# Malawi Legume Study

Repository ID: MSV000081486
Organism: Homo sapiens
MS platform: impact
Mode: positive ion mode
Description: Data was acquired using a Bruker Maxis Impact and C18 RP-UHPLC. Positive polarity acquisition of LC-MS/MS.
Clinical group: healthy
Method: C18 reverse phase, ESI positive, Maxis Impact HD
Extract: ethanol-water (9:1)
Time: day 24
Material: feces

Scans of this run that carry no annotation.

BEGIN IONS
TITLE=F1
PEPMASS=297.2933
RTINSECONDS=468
83.092 6
125.073 5
133.101 6
195.143 5
211.149 6
233.902 5
250.136 8
254.123 4
256.264 100
257.271 19
END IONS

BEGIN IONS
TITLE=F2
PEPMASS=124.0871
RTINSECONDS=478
123.092 7
123.961 3
124.063 10
124.087 100
END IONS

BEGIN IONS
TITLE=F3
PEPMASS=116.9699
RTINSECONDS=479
74.936 72
81.034 32
94.944 31
116.971 100
END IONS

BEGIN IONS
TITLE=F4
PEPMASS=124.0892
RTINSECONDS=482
83.061 14
96.044 5
115.967 3
124.088 100
END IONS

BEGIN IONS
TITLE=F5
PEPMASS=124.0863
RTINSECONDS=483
107.064 3
124.088 100
END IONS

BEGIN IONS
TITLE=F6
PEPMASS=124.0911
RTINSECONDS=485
107.060 3
116.976 3
124.088 100
END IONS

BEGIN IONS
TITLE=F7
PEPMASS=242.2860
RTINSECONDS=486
85.101 15
114.959 8
138.102 12
184.892 10
223.097 5
242.287 100
END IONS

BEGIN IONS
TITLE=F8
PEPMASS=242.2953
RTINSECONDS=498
85.100 72
99.119 41
107.082 40
171.053 34
184.890 100
200.097 35
201.104 24
225.181 40
END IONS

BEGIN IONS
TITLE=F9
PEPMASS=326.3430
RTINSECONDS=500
158.961 9
184.890 14
279.898 13
281.901 9
282.904 7
284.296 61
284.914 9
285.286 13
324.325 7
326.339 100
END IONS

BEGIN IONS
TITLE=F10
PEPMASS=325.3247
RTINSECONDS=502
83.081 13
90.976 8
158.961 17
163.150 11
182.894 8
185.895 7
233.897 9
281.911 10
284.294 100
285.300 30
END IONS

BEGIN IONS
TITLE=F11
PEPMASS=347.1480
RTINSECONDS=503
82.946 14
103.056 7
105.047 6
111.045 12
131.050 100
163.076 6
184.908 7
241.092 6
292.143 7
345.209 13
END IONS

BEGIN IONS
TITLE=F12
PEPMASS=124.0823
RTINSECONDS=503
83.063 92
84.044 75
101.949 71
107.062 88
115.969 100
116.972 92
END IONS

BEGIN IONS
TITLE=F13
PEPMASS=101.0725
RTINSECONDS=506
83.084 18
98.008 15
101.071 100
END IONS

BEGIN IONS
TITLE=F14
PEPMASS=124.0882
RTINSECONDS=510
84.037 2
84.056 2
107.061 3
116.971 1
124.088 100
END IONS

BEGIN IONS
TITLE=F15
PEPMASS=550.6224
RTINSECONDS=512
142.941 3
296.273 4
298.353 12
299.348 3
313.279 3
384.739 5
385.182 3
534.280 3
548.885 3
550.630 100
END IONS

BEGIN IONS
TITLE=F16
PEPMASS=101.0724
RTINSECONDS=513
83.084 11
98.008 19
101.072 100
END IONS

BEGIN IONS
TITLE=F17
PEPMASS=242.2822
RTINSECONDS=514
162.101 9
184.894 12
202.147 8
230.863 6
233.898 6
242.286 100
END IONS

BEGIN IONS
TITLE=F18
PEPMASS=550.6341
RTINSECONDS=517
115.078 4
283.282 4
296.339 4
298.351 12
384.744 6
505.045 5
548.259 5
548.429 4
548.606 6
550.628 100
END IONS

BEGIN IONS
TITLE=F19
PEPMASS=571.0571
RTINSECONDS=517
117.093 10
197.157 9
213.013 8
237.221 8
269.911 9
336.924 9
383.769 9
402.730 8
568.569 17
571.054 100
END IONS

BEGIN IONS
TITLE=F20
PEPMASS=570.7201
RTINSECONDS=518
117.089 6
184.895 6
200.953 14
219.006 6
234.032 8
237.018 7
345.865 6
437.187 7
568.567 8
570.720 100
END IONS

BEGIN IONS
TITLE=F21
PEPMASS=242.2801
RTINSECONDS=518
107.968 14
225.251 7
236.888 8
240.193 6
242.283 100
END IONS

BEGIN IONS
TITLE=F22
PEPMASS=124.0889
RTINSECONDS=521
83.062 1
83.078 1
97.074 1
124.087 100
END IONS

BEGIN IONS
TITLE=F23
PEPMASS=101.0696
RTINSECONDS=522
88.944 3
88.963 4
98.009 17
101.071 100
END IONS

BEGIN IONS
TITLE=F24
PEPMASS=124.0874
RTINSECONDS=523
83.058 1
115.938 1
115.969 1
124.087 100
END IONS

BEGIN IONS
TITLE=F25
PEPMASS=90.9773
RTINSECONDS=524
88.006 84
89.001 100
END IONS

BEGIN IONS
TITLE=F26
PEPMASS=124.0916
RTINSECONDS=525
83.060 100
84.043 70
95.062 70
107.059 48
113.962 57
END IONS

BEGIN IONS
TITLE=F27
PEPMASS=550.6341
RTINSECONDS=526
125.135 3
184.893 5
190.901 5
276.796 3
282.284 5
298.352 6
315.177 4
447.711 3
548.376 7
550.628 100
END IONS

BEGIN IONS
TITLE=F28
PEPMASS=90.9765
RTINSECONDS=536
87.999 81
90.976 100
END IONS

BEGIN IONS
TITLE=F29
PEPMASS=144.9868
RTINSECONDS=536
104.043 3
116.971 4
117.976 2
121.966 100
122.971 7
123.962 3
131.942 2
131.961 19
134.952 2
144.984 43
END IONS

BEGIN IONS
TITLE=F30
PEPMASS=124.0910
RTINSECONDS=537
83.061 1
84.042 1
84.062 1
108.058 1
116.973 1
124.087 100
END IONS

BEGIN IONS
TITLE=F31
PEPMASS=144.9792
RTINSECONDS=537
121.966 100
123.963 11
131.962 6
144.982 15
END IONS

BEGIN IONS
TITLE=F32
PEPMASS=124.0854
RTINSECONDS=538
83.055 1
102.955 1
115.959 1
116.972 1
124.087 100
END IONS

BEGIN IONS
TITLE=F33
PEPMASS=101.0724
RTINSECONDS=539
98.510 6
99.514 7
101.071 100
END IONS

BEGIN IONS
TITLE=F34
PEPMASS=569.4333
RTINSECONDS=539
184.894 16
205.153 18
282.285 35
283.284 58
310.311 57
311.318 55
566.512 16
566.574 100
567.570 50
569.427 16
END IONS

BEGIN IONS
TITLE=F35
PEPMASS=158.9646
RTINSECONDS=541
90.977 100
99.060 14
117.960 7
END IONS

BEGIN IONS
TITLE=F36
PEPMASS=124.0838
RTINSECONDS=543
83.060 2
84.055 1
84.889 1
124.087 100
END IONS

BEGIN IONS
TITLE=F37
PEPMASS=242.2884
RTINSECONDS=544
85.102 10
113.137 5
136.007 4
184.889 14
224.127 5
225.088 4
242.285 100
END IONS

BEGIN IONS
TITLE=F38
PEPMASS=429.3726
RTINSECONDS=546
90.978 26
158.966 42
163.113 23
165.090 64
184.888 17
191.105 15
205.123 17
226.953 47
427.275 17
429.368 100
END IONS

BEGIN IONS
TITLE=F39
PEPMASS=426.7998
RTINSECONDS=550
90.976 100
99.109 11
107.971 12
129.068 9
186.891 11
190.907 13
201.131 11
226.949 10
379.679 10
379.804 11
END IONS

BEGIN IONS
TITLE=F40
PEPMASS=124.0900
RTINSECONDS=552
83.051 1
84.045 1
115.963 1
116.967 1
124.088 100
END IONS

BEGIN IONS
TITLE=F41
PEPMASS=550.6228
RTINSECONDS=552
185.136 2
216.924 4
263.966 3
298.347 8
316.861 3
455.559 2
531.356 2
547.395 3
548.069 2
550.629 100
END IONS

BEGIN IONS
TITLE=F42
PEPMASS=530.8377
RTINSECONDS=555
90.976 14
104.991 8
158.965 25
184.888 18
191.899 9
226.883 11
226.954 100
352.796 14
360.793 9
362.917 12
END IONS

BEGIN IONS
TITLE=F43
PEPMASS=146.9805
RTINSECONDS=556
100.949 3
121.967 4
122.968 3
123.944 3
123.964 100
124.967 11
130.028 3
146.981 30
END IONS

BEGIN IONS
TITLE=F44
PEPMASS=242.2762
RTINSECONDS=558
116.971 63
132.056 93
159.071 74
184.888 89
202.999 100
END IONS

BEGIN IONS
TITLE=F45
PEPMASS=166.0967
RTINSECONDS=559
84.044 4
120.084 6
124.088 45
125.088 8
125.109 4
129.964 7
166.101 100
END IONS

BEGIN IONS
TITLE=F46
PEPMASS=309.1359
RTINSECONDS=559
90.980 23
119.084 10
140.910 14
164.003 10
170.956 10
172.983 8
184.891 17
242.012 9
307.191 8
309.134 100
END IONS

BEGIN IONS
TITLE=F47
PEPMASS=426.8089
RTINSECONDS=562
90.977 100
153.985 12
167.087 9
184.897 11
190.050 10
190.904 13
192.915 11
216.920 8
280.830 9
425.267 10
END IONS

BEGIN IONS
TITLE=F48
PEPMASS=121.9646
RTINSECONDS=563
80.947 13
107.015 17
121.965 100
END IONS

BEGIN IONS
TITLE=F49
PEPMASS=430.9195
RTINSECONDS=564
90.978 27
158.947 12
158.967 31
165.092 20
204.987 9
226.954 100
227.964 14
245.114 12
428.311 12
429.294 15
END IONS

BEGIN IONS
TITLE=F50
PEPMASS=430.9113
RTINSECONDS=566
90.977 39
158.965 49
170.966 12
226.950 100
361.235 8
362.935 12
374.081 9
428.247 10
429.277 19
429.318 20
END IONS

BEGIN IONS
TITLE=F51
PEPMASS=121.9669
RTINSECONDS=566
80.941 10
82.048 11
121.965 100
END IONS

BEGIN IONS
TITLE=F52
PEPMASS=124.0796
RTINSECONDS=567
83.060 100
84.081 17
END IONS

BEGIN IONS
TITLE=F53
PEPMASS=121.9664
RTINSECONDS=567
105.065 16
121.964 100
END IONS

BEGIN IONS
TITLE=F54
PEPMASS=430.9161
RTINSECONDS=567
90.977 24
118.089 8
158.965 45
184.892 10
226.951 100
229.024 9
362.937 12
428.359 11
429.219 10
429.322 8
END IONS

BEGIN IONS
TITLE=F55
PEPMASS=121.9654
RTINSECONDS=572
83.054 12
110.059 16
121.964 100
END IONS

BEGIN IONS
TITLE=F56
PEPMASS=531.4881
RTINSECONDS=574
90.974 8
158.967 10
184.897 4
191.904 5
200.954 4
226.952 100
326.891 4
362.815 4
529.368 8
531.484 90
END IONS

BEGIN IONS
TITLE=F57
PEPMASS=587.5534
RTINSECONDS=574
90.977 8
158.972 8
216.932 5
218.920 8
226.948 14
352.904 8
520.904 5
585.069 6
585.583 6
587.551 100
END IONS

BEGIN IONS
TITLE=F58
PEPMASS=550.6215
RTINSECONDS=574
110.957 2
184.883 2
216.920 6
237.966 3
298.345 7
339.184 2
345.237 2
380.936 2
479.218 2
550.630 100
END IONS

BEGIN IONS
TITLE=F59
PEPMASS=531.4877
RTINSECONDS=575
90.979 5
155.049 2
158.964 8
192.908 2
226.952 41
227.951 3
362.924 5
389.123 3
488.218 2
531.488 100
END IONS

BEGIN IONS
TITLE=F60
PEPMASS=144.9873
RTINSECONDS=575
103.954 2
121.965 100
123.965 6
131.961 13
END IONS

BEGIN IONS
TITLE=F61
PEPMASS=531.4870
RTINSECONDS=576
90.976 5
158.965 10
226.952 46
227.952 2
228.963 2
362.924 5
365.029 2
466.988 2
528.341 2
531.486 100
END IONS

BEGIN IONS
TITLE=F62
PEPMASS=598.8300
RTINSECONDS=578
90.976 26
158.965 42
177.120 9
226.956 100
268.972 8
315.290 8
362.929 47
430.910 22
584.986 10
596.609 11
END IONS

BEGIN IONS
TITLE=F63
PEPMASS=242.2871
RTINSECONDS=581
85.102 6
107.967 13
160.080 9
172.983 9
175.957 5
183.144 10
197.080 5
242.286 100
END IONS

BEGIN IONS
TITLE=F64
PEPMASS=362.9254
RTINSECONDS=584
90.976 33
158.924 4
158.965 59
178.005 4
195.063 5
226.952 100
278.144 5
296.974 4
321.157 5
361.232 6
END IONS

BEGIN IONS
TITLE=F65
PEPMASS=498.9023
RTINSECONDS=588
90.976 48
158.964 42
159.043 8
226.953 100
252.874 8
329.979 10
330.063 10
362.923 16
363.898 9
414.956 8
END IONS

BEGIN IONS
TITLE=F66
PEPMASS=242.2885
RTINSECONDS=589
90.976 45
106.949 13
107.968 100
158.967 13
184.888 13
197.988 17
202.999 15
226.179 17
END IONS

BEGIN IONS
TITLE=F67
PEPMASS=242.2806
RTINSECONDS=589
90.980 100
107.968 37
113.129 30
130.164 23
172.966 30
213.104 18
END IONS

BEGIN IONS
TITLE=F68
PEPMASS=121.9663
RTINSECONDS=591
96.060 4
104.052 3
121.965 100
END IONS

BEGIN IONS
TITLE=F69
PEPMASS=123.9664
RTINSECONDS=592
83.060 51
84.059 14
85.081 14
123.964 100
END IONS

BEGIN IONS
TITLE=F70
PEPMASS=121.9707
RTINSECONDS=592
106.060 100
END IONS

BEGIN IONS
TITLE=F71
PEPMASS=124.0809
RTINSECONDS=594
83.062 100
106.849 35
END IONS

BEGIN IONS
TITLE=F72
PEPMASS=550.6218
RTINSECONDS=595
80.943 2
158.967 2
216.931 2
298.351 6
343.232 2
345.243 2
483.002 2
483.030 2
484.693 2
550.628 100
END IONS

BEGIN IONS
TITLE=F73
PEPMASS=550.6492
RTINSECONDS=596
216.926 36
243.941 30
276.946 20
298.345 100
345.236 22
347.269 20
380.991 24
397.249 27
532.015 24
548.510 24
END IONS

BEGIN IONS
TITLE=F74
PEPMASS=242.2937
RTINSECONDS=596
81.071 49
107.966 100
162.103 34
175.038 29
179.990 27
184.891 29
201.079 40
211.101 26
212.161 31
215.102 24
END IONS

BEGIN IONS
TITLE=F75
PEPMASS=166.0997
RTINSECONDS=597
107.060 12
123.089 7
124.087 68
125.073 22
147.099 9
148.060 7
148.087 5
149.091 5
166.100 100
END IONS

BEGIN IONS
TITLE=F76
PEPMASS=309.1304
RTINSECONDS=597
80.945 6
90.974 12
97.100 5
158.966 6
172.970 8
243.002 8
254.751 8
268.129 7
271.042 4
309.131 100
END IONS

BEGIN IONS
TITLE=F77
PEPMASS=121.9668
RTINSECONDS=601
121.967 100
122.075 11
122.095 23
END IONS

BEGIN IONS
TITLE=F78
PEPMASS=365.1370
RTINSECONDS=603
90.976 100
153.021 8
158.965 44
184.890 8
185.238 5
219.103 5
226.953 70
227.961 11
229.005 8
365.136 47
END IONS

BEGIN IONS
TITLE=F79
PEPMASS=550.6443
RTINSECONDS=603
82.950 37
107.045 34
120.987 36
202.042 35
226.948 41
298.349 100
299.354 34
313.277 34
345.240 36
426.984 38
END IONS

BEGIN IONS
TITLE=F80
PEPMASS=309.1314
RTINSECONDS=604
87.972 6
90.976 7
107.959 6
129.986 8
158.963 9
169.048 7
175.032 6
268.999 7
307.155 16
309.131 100
END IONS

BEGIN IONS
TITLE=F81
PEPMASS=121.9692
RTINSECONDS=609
103.960 5
121.967 100
END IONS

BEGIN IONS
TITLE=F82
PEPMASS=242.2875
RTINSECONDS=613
107.968 13
173.052 4
173.111 2
174.073 4
175.953 8
176.056 4
195.972 5
242.288 100
END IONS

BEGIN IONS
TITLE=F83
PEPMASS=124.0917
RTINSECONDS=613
83.061 3
84.055 1
97.039 1
124.088 100
END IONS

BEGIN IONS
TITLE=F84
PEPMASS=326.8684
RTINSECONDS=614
90.975 100
104.011 5
158.966 50
160.962 4
190.045 4
190.974 8
235.888 4
237.111 4
259.962 5
279.986 5
END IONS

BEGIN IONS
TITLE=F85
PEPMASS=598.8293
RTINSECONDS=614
90.977 27
158.965 69
226.954 100
227.954 13
229.968 10
279.295 10
294.937 20
330.995 13
362.924 50
394.887 12
END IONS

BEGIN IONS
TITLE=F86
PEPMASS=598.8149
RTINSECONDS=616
90.976 28
158.964 56
200.955 11
226.952 100
227.948 12
235.958 9
263.952 9
294.932 9
362.925 47
430.917 22
END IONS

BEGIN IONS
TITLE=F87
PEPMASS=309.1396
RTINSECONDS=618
87.977 47
107.965 60
172.973 45
175.034 60
176.032 43
176.948 64
195.962 94
226.953 100
251.125 43
289.155 45
END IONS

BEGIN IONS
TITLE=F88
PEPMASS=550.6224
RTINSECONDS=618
107.967 4
140.976 2
216.920 4
296.333 3
298.346 17
347.020 3
416.875 4
474.725 2
536.955 3
550.627 100
END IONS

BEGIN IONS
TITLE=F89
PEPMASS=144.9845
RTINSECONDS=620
121.966 100
122.970 3
123.967 4
131.960 11
144.982 31
END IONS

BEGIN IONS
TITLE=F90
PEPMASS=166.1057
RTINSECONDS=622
109.084 8
124.069 21
124.087 100
125.081 39
148.086 23
149.067 10
END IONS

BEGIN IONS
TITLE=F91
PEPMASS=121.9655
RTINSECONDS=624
100.946 8
121.966 100
END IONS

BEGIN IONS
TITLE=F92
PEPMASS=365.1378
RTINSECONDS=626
90.977 97
158.965 53
163.000 6
192.143 6
226.952 100
314.880 6
345.164 5
363.154 7
363.239 5
365.136 53
END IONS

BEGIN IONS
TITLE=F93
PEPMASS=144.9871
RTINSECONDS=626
121.967 100
122.970 2
123.962 4
131.963 15
END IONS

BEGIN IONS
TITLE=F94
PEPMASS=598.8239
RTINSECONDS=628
90.978 26
147.005 6
158.964 33
192.959 6
226.953 100
294.942 17
362.925 15
368.949 10
430.910 14
597.283 7
END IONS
